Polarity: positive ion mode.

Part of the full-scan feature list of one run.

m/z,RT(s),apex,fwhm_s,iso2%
123.008,90,2.0e1,4,-
332.129,90,1.6e1,3,-
147.029,91,4.4e1,3,-
189.122,91,3.9e1,4,-
391.987,91,2.9e1,4,-
435.985,91,2.2e1,6,-
332.140,91,1.8e1,4,-
441.989,91,1.7e1,3,-
148.057,91,1.5e1,8,-
229.157,92,4.2e1,4,-
338.093,92,3.3e1,4,-
291.955,92,2.5e1,3,-
263.959,92,2.3e1,3,-
287.977,92,3.3e1,6,-
201.961,92,2.9e1,6,-
113.965,94,2.9e1,11,-
130.974,94,2.5e1,4,-
256.129,95,2.1e1,6,-
346.124,95,1.5e1,3,-
128.951,96,3.6e1,9,-
158.961,97,4.4e1,6,-
130.051,97,4.3e1,7,-
153.040,97,1.3e1,3,-
112.962,97,1.1e1,3,-
117.935,97,1.5e1,6,-
228.970,99,3.6e1,4,-
170.086,99,1.6e1,7,-
143.957,99,1.4e1,3,-
124.050,100,1.8e1,4,-
256.955,100,1.0e1,6,-
143.960,103,1.6e1,4,-
160.107,103,1.3e1,3,-
143.960,104,1.6e1,4,-
121.064,105,1.8e1,6,-
117.938,105,1.7e1,8,-
322.582,105,1.0e1,5,-
111.030,105,1.0e1,6,-
147.048,106,1.3e1,5,-
348.071,107,2.0e1,4,-
145.932,107,2.0e1,6,-
182.083,107,2.0e1,6,-
186.963,107,1.7e1,9,-
190.073,108,1.5e1,4,-
385.093,109,3.4e1,4,-
290.571,109,1.1e1,2,-
323.084,109,4.7e1,3,-
143.961,110,1.7e1,2,-
360.133,110,1.1e1,3,-
143.957,111,1.0e1,9,-
666.070,113,4.6e1,4,-
145.958,113,1.2e1,4,-
538.134,113,4.6e1,3,-
298.565,113,3.9e1,2,-
119.052,113,3.6e1,3,-
409.082,113,2.4e1,3,-
381.087,113,1.8e1,3,-
269.164,114,5.5e1,4,-
189.955,114,4.3e1,3,-
152.063,114,1.2e1,3,-
241.159,114,4.1e1,12,-
217.956,114,3.3e1,3,-
213.982,114,2.8e1,5,-
230.982,114,1.2e1,4,-
241.156,115,3.9e1,5,-
170.043,116,4.1e1,4,-
111.018,116,1.5e1,5,-
189.124,116,3.7e1,3,-
229.160,117,3.3e1,4,-
462.259,118,3.6e1,2,-
322.083,118,2.0e1,3,-
357.217,118,1.7e1,3,-
260.166,118,4.1e1,6,-
260.160,119,3.5e1,4,-
145.935,119,1.9e1,4,-
121.064,119,2.0e1,3,-
139.025,120,1.0e1,4,-
219.135,120,3.6e1,4,-
649.221,121,1.7e1,4,-
116.072,122,3.4e1,4,-
193.129,123,1.9e1,3,-
385.252,123,1.4e1,3,-
128.953,124,3.6e1,13,-
261.142,126,3.2e1,4,-
112.959,126,1.0e1,3,-
290.170,126,1.0e1,3,-
117.936,127,1.3e1,5,-
201.124,128,1.1e1,3,-
111.987,129,1.0e1,5,-
115.966,131,1.5e1,8,-
112.955,131,1.2e1,4,-
568.140,132,3.6e1,4,-
111.025,132,1.6e1,5,-
304.146,134,1.0e1,3,-
150.056,134,1.9e1,3,-
145.932,135,1.5e1,5,-
128.953,136,4.1e1,13,-
203.141,136,4.1e1,2,-
323.060,137,1.7e1,3,-
117.940,139,1.2e1,4,-
347.186,139,1.2e1,4,-
189.126,140,2.8e1,4,-
283.125,141,4.9e1,3,-
166.084,143,1.1e1,3,-
215.138,143,1.6e1,8,-
217.156,144,4.1e1,3,-
111.021,145,1.9e1,17,-
114.971,145,1.3e1,7,-
321.094,146,1.9e1,2,-
156.969,146,1.0e1,5,-
145.933,147,1.3e1,8,-
247.131,148,2.1e1,3,-
186.959,149,3.7e1,27,-
112.958,151,1.5e1,7,-
139.020,152,1.1e1,7,-
121.086,153,4.8e1,3,-
131.049,153,2.1e1,5,-
318.163,153,1.0e1,3,-
149.058,153,1.9e1,4,-
107.051,153,1.2e1,4,-
103.057,154,1.2e1,5,-
379.160,156,3.1e1,3,-
145.929,156,1.8e1,3,-
368.099,157,3.0e1,3,-
186.955,157,3.0e1,8,-
217.105,160,3.0e1,3,-
433.192,161,3.3e1,2,-
282.148,161,1.5e1,3,-
114.967,161,1.2e1,5,-
233.151,162,1.8e1,2,-
111.019,163,1.9e1,6,-
145.934,163,1.6e1,5,-
173.129,164,2.4e1,3,-
111.022,165,2.0e1,11,-
100.507,165,1.3e1,2,-
279.133,166,2.6e1,4,-
111.984,167,1.5e1,14,-
186.961,168,3.0e1,11,-
158.006,169,1.0e1,5,-
159.962,171,1.0e1,5,-
141.960,172,4.1e1,18,-
132.105,172,2.1e1,4,-
145.931,173,1.3e1,7,-
112.956,175,1.1e1,10,-
110.019,175,1.2e1,4,-
135.099,176,2.3e1,2,-
243.137,177,4.4e1,3,-
320.137,177,3.0e1,3,-
115.968,178,1.1e1,7,-
112.959,181,1.1e1,4,-
261.136,183,1.5e1,5,-
253.118,185,4.6e1,2,-
231.172,186,5.4e1,4,-
229.156,186,4.9e1,4,-
169.978,187,1.2e1,5,-
186.960,187,3.1e1,12,-
389.212,188,1.2e1,3,-
113.966,188,5.0e1,10,-
114.972,188,1.3e1,9,-
115.966,188,1.3e1,6,-
158.003,189,1.0e1,3,-
128.953,190,5.0e1,32,-
186.957,190,3.1e1,5,-
156.964,191,1.2e1,6,-
209.095,193,1.8e1,4,-
207.070,193,2.5e1,3,-
165.053,194,1.2e1,4,-
307.168,194,5.1e1,4,-
743.187,195,1.9e1,5,-
237.126,195,2.3e1,3,-
727.199,197,2.3e1,4,-
171.068,199,1.4e1,3,-
186.956,200,3.0e1,6,-
139.024,200,1.2e1,7,-
757.212,201,1.6e1,3,-
112.016,201,1.4e1,4,-
111.986,202,1.4e1,3,-
114.970,204,1.7e1,5,-
128.952,208,4.7e1,7,-
316.213,209,2.5e1,4,-
186.957,209,2.8e1,10,-
111.982,209,2.0e1,5,-
112.960,210,1.1e1,5,-
111.018,210,3.5e1,10,-
141.960,211,3.3e1,11,-
627.160,211,2.2e1,2,-
110.020,212,1.2e1,5,-
127.075,213,2.4e1,2,-
743.209,214,4.2e1,4,-
457.110,214,2.3e1,5,-
263.141,214,1.5e1,4,-
110.016,214,1.3e1,3,-
608.605,216,4.6e1,3,-
1183.275,217,4.2e1,2,-
1185.286,217,1.5e1,2,-
377.183,217,1.2e1,6,-
681.080,217,2.5e1,3,-
437.178,218,2.1e1,8,-
154.996,218,1.1e1,6,-
130.156,219,1.6e1,4,-
112.015,220,1.4e1,9,-
